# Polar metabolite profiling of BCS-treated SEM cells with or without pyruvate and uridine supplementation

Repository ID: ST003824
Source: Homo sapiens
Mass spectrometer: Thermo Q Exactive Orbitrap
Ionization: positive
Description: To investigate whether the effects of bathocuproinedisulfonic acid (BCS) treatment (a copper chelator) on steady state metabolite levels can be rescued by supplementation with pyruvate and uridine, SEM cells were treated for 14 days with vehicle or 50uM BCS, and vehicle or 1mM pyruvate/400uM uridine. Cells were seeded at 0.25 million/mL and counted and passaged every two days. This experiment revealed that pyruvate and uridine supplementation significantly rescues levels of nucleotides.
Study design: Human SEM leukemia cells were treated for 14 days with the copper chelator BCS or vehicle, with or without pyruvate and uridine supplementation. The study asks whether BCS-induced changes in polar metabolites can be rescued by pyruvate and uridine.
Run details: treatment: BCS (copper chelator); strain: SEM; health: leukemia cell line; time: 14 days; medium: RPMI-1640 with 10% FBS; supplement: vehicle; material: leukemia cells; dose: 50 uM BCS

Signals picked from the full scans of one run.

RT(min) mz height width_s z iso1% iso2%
10.53 220.003 1.5e5 17 - - -
10.53 305.026 1.4e5 11 - - -
10.53 185.990 9.5e4 11 - - -
10.53 490.072 6.3e4 9 - - -
10.53 205.034 5.6e4 12 - - -
10.53 243.058 4.5e4 6 - - -
10.53 325.091 3.8e4 8 - - -
10.56 283.044 2.5e5 12 - - -
10.56 146.165 2.2e5 15 - - -
10.56 343.010 8.7e4 11 - - -
10.56 129.138 6.9e4 15 - - -
10.56 120.966 4.1e4 14 - - -
10.58 221.076 2.4e5 17 - - -
10.58 262.102 1.3e5 32 - - -
10.58 89.107 9.8e4 23 - - -
10.58 309.039 5.5e4 162 - - -
10.58 212.212 5.2e4 411 - - -
10.58 268.102 5.0e4 20 - - -
10.61 118.079 1.4e5 46 - - -
10.61 110.071 6.7e4 61 - - -
10.63 164.091 3.9e4 40 - - -
10.66 245.112 1.1e5 14 - - -
10.66 261.120 7.5e4 18 - - -
10.66 285.092 6.9e4 20 - - -
10.66 70.065 5.8e4 12 - - -
10.66 130.122 5.0e4 121 - - -
10.66 457.302 4.6e4 139 - - -
10.66 299.968 4.3e4 11 - - -
10.66 321.950 4.2e4 11 - - -
10.66 409.109 3.7e4 6 - - -
10.68 335.072 5.4e5 9 1 10 -
10.68 248.087 3.1e5 11 - - -
10.68 244.190 2.2e5 488 - - -
10.68 281.029 2.1e5 11 - - -
10.68 314.073 1.8e5 11 - - -
10.68 357.053 1.2e5 11 - - -
10.68 233.026 1.0e5 12 - - -
10.68 301.015 1.0e5 12 - - -
10.68 319.159 6.8e4 9 - - -
10.68 260.052 4.4e4 6 - - -
